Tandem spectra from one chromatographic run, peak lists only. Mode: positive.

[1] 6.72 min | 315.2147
175.0619	0.60
186.0554	0.27
188.0664	0.38
189.0814	0.28
190.0896	0.27
244.1367	0.29
244.2269	0.27
296.3276	1.00
313.2072	0.70
313.3581	0.55

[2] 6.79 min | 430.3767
105.0857	0.09
147.0765	0.10
192.9562	0.09
311.2946	1.00
312.2989	0.29
345.1799	0.09
365.0740	0.10
365.8234	0.10
372.7404	0.09
428.3515	0.10

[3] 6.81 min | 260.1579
57.9781	0.29
123.8330	0.31
146.0608	0.43
147.1028	0.35
161.0466	0.26
175.0620	1.00
176.0717	0.39
186.7897	0.27
196.0138	0.25
258.2820	0.29

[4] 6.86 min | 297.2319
160.1312	0.82
174.0010	0.54
204.9357	0.51
207.1692	0.52
213.0500	0.55
255.9596	0.59
257.2521	0.86
294.2430	0.57
295.2159	1.00
295.2493	0.68

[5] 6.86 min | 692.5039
239.2361	0.14
282.2776	0.16
313.2694	0.09
468.6682	0.11
549.4865	0.25
550.4906	0.16
551.5010	1.00
552.5018	0.16
553.5071	0.23
690.5087	0.11

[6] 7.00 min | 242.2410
69.0654	0.74
101.9535	1.00
135.1121	0.69
148.9764	0.75
172.0900	0.85
196.1249	0.70
204.9582	0.80
210.1236	0.75
232.2158	0.82
240.1355	0.87

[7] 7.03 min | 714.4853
111.1216	0.06
219.2060	0.06
265.2535	0.20
280.2617	0.08
282.2757	0.07
453.1697	0.07
575.5051	0.28
576.5059	0.08
577.5173	1.00
578.5186	0.12

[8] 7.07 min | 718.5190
121.1017	0.08
137.1317	0.06
282.2784	0.09
313.2684	0.06
575.4993	0.12
576.5066	0.05
577.5191	1.00
577.6063	0.05
578.5201	0.44
579.5214	0.06

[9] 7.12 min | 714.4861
95.0834	0.07
239.2357	0.10
280.2561	0.07
339.2910	0.06
551.5058	0.05
575.5034	0.23
576.4993	0.07
577.5180	1.00
578.5216	0.20
712.4995	0.05

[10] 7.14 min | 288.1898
111.1176	0.21
127.1493	0.08
155.1048	0.08
160.1283	0.11
175.0619	0.55
186.0555	0.27
188.0693	0.16
273.2183	0.12
286.1794	1.00
286.3096	0.35

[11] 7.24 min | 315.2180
175.0612	0.51
176.0668	0.23
188.0682	0.50
205.9159	0.21
271.1130	0.22
274.2212	0.23
275.1974	0.21
293.9006	0.20
313.2018	0.54
313.3568	1.00

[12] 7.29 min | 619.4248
104.0636	0.89
184.8902	1.00
269.1216	0.91
271.1557	0.98
274.2214	0.80
351.9688	0.82
376.2732	0.80
450.3521	0.96
516.6826	0.86
617.4341	0.84

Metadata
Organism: Pseudomonas
MS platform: maXis
Preparation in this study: Bacterial cultures extracted with ethyl acetate or methanol; LC-MS on a maXis qTOF.
This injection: extract: methanol
Project: Pseudomonas Isolates HumanLung CF
Accession: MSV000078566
